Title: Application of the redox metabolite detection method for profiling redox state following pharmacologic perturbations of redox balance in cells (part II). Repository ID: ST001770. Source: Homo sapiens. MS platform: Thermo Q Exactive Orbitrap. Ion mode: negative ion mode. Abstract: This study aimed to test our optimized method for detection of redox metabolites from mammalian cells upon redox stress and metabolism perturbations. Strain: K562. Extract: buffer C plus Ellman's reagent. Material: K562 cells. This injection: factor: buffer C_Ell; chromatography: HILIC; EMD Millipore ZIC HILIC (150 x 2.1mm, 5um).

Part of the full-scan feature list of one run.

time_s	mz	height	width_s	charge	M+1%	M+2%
137	515.982	9.9e4	10	-	-	-
137	531.086	6.5e4	7	-	-	-
138	202.109	8.7e5	22	1	10	-
138	192.013	5.5e5	13	-	-	-
138	129.051	4.0e5	11	-	-	-
138	129.051	3.1e5	11	-	-	-
138	169.098	3.0e5	95	-	-	-
138	129.062	2.0e5	9	-	-	-
138	138.056	1.3e5	9	-	-	-
138	171.066	1.1e5	26	-	-	-
138	336.996	1.1e5	7	3	31	-
138	223.029	9.3e4	38	-	-	-
138	130.051	8.4e4	9	-	-	-
138	487.650	7.1e4	11	-	-	-
138	261.134	6.1e4	13	-	-	-
140	143.980	3.4e5	13	-	-	-
140	126.996	3.2e5	11	-	-	-
140	206.004	2.2e5	13	-	-	-
140	503.982	1.8e5	13	-	-	-
140	239.056	1.7e5	10	-	-	-
140	128.993	9.8e4	9	-	-	-
140	129.039	8.9e4	9	-	-	-
140	239.968	8.3e4	9	-	-	-
140	240.059	6.3e4	6	-	-	-
140	395.969	6.2e4	11	-	-	-
142	168.013	9.3e5	15	1	10	6
142	197.013	3.4e5	11	-	-	-
142	155.980	2.1e5	9	-	-	-
142	117.019	1.7e5	24	-	-	-
142	156.983	1.2e5	11	-	-	-
142	423.966	1.1e5	7	-	-	-
142	207.139	9.3e4	13	-	-	-
142	805.584	9.0e4	26	-	-	-
142	149.992	8.4e4	56	-	-	-
142	110.025	6.8e4	17	-	-	-
142	166.041	6.4e4	11	-	-	-
144	135.057	2.8e5	17	-	-	-
144	138.015	1.2e5	11	-	-	-
144	91.289	7.1e4	24	-	-	-
147	178.984	1.8e5	11	-	-	-
147	203.002	1.7e5	11	-	-	-
147	116.960	1.1e5	63	-	-	-
149	125.024	7.6e4	11	-	-	-
149	873.675	7.3e4	28	-	-	-
151	172.992	8.4e5	11	-	-	-
151	128.035	6.6e5	92	-	-	-
151	151.040	5.3e5	13	-	-	-
151	195.066	3.5e5	11	-	-	-
151	136.017	1.3e5	11	-	-	-
151	250.145	1.3e5	15	1	19	-
151	95.980	1.2e5	65	-	-	-
151	143.072	1.1e5	45	-	-	-
151	114.056	7.2e4	22	-	-	-
151	196.984	6.2e4	11	-	-	-
152	225.077	6.8e4	11	-	-	-
153	178.999	2.4e5	19	-	-	-
153	149.000	1.9e5	19	-	-	-
153	96.970	1.3e5	71	-	-	-
153	229.959	6.5e4	6	-	-	-
153	124.994	6.0e4	15	-	-	-
155	134.047	1.1e6	6	-	-	-
155	206.082	3.2e5	19	-	-	-
155	171.012	2.3e5	11	-	-	-
155	200.002	1.7e5	13	-	-	-
155	182.082	1.5e5	22	-	-	-
155	165.992	1.3e5	67	-	-	-
155	135.986	1.2e5	30	-	-	-
155	248.973	7.8e4	10	-	-	-
155	93.019	7.3e4	11	-	-	-
155	159.030	7.1e4	13	-	-	-
155	236.125	7.1e4	22	-	-	-
155	351.966	6.6e4	6	-	-	-
155	121.999	6.5e4	15	-	-	-
157	195.004	3.1e5	67	-	-	-
157	381.982	2.8e5	12	1	16	12
157	178.984	2.4e5	13	-	-	-
157	74.991	1.6e5	24	-	-	-
157	389.987	1.0e5	13	1	30	-
157	92.022	9.2e4	28	-	-	-
157	127.077	8.4e4	22	-	-	-
157	95.014	7.6e4	15	-	-	-
157	164.036	6.6e4	17	-	-	-
157	155.000	6.1e4	13	-	-	-
159	194.011	5.4e5	73	-	-	-
159	513.155	4.4e5	29	-	-	-
159	131.071	3.5e5	17	-	-	-
159	165.056	1.9e5	15	-	-	-
159	180.996	1.7e5	50	-	-	-
159	549.951	1.6e5	15	-	-	-
159	235.171	1.5e5	73	-	-	-
159	147.030	1.4e5	73	-	-	-
159	265.148	9.9e4	16	-	-	-
159	214.049	9.7e4	19	-	-	-
159	182.987	6.5e4	9	-	-	-
159	149.097	6.3e4	35	-	-	-
161	413.943	1.0e5	17	1	9	9
162	74.025	2.9e5	17	-	-	-
162	210.023	1.4e5	15	-	-	-
162	429.023	7.6e4	12	-	-	-
162	103.999	7.3e4	28	-	-	-
162	393.042	6.9e4	10	-	-	-
162	150.999	6.6e4	22	-	-	-
162	151.981	6.3e4	17	-	-	-
162	233.103	6.1e4	5	-	-	-
164	220.065	2.5e5	13	-	-	-
164	179.000	2.4e5	28	-	-	-
164	181.991	1.8e5	69	-	-	-
164	83.014	1.5e5	11	-	-	-
164	520.072	1.3e5	12	1	12	-
164	514.158	1.1e5	26	-	-	-
164	318.065	1.0e5	14	-	-	-
164	315.079	9.6e4	6	-	-	-
164	239.060	9.5e4	46	-	-	-
164	144.111	8.9e4	35	-	-	-
164	185.082	7.9e4	30	-	-	-
164	380.065	7.3e4	13	1	10	-
164	98.025	6.9e4	26	-	-	-
164	870.592	6.9e4	19	-	-	-
164	779.570	6.5e4	26	-	-	-
164	292.192	6.4e4	17	-	-	-
164	110.025	6.3e4	9	-	-	-
164	370.973	6.1e4	15	-	-	-
165	296.083	3.0e5	15	-	-	-
166	126.012	8.4e5	13	1	9	33
166	158.082	6.2e5	17	-	-	-
166	178.983	2.4e5	15	-	-	-
166	144.030	1.5e5	19	-	-	-
166	227.140	1.2e5	30	-	-	-
166	241.120	9.4e4	17	-	-	-
168	72.009	3.1e5	11	-	-	-
168	150.002	2.5e5	71	-	-	-
168	170.009	1.5e5	13	-	-	-
168	135.045	1.3e5	26	-	-	-
168	166.985	8.1e4	54	-	-	-
168	112.986	7.2e4	45	-	-	-
168	806.561	6.4e4	22	-	-	-
170	161.989	8.6e5	86	1	11	-
170	468.954	6.5e5	43	1	23	-
170	122.007	1.8e5	41	-	-	-
170	209.046	1.7e5	15	-	-	-
170	306.965	1.4e5	29	-	-	-
170	242.013	8.8e4	12	-	-	-
170	194.049	8.4e4	15	-	-	-
170	348.978	7.9e4	10	-	-	-
170	238.109	7.7e4	11	-	-	-
170	123.999	6.5e4	22	-	-	-
170	169.087	6.4e4	19	-	-	-
172	80.965	2.1e5	88	-	-	-
172	407.002	1.9e5	18	1	19	5
172	149.994	1.8e5	47	-	-	-
172	400.163	1.4e5	15	-	-	-
172	121.983	1.3e5	65	-	-	-
172	84.009	1.1e5	32	-	-	-
172	192.013	8.3e4	19	-	-	-
172	384.964	7.9e4	15	-	-	-
172	159.103	7.2e4	28	-	-	-
172	253.145	6.5e4	9	-	-	-
172	873.676	6.5e4	13	-	-	-
172	121.998	6.5e4	13	-	-	-
172	91.055	6.3e4	11	-	-	-
174	310.003	1.0e5	12	-	-	-
175	121.030	7.8e5	56	-	-	-
175	397.948	5.0e5	17	-	-	-
175	188.986	3.8e5	11	-	-	-
175	179.989	3.1e5	71	-	-	-
175	188.093	2.7e5	15	-	-	-
175	156.067	1.6e5	15	-	-	-
175	142.051	7.1e4	15	-	-	-
175	228.932	6.3e4	26	-	-	-
177	134.061	4.8e5	15	-	-	-
177	167.989	1.8e5	15	-	-	-
177	284.957	1.7e5	28	-	-	-
177	133.995	1.6e5	54	-	-	-
177	96.999	1.1e5	58	-	-	-
177	188.939	1.1e5	60	-	-	-
177	172.041	9.8e4	11	-	-	-
177	424.023	9.8e4	11	1	33	-
177	133.087	9.4e4	15	-	-	-
177	163.062	9.2e4	80	-	-	-
177	700.504	8.1e4	13	-	-	-
177	470.949	7.6e4	23	-	-	-
177	324.949	7.5e4	27	-	-	-
177	130.051	7.0e4	37	-	-	-
177	213.125	6.1e4	11	-	-	-
179	179.000	2.3e5	15	-	-	-
179	200.033	1.4e5	15	-	-	-
179	148.024	1.4e5	47	-	-	-
179	125.036	1.1e5	13	-	-	-
179	213.186	9.2e4	9	-	-	-
179	244.946	9.0e4	12	-	-	-
179	273.092	8.9e4	17	-	-	-
179	114.056	7.4e4	28	-	-	-
179	172.143	6.7e4	15	-	-	-
179	157.051	6.0e4	11	-	-	-
181	143.108	9.9e5	75	-	-	-
181	442.933	2.4e5	13	1	17	-
181	188.035	1.9e5	15	-	-	-
181	122.968	1.6e5	56	-	-	-
181	423.124	1.3e5	23	1	36	-
181	144.046	1.3e5	13	-	-	-
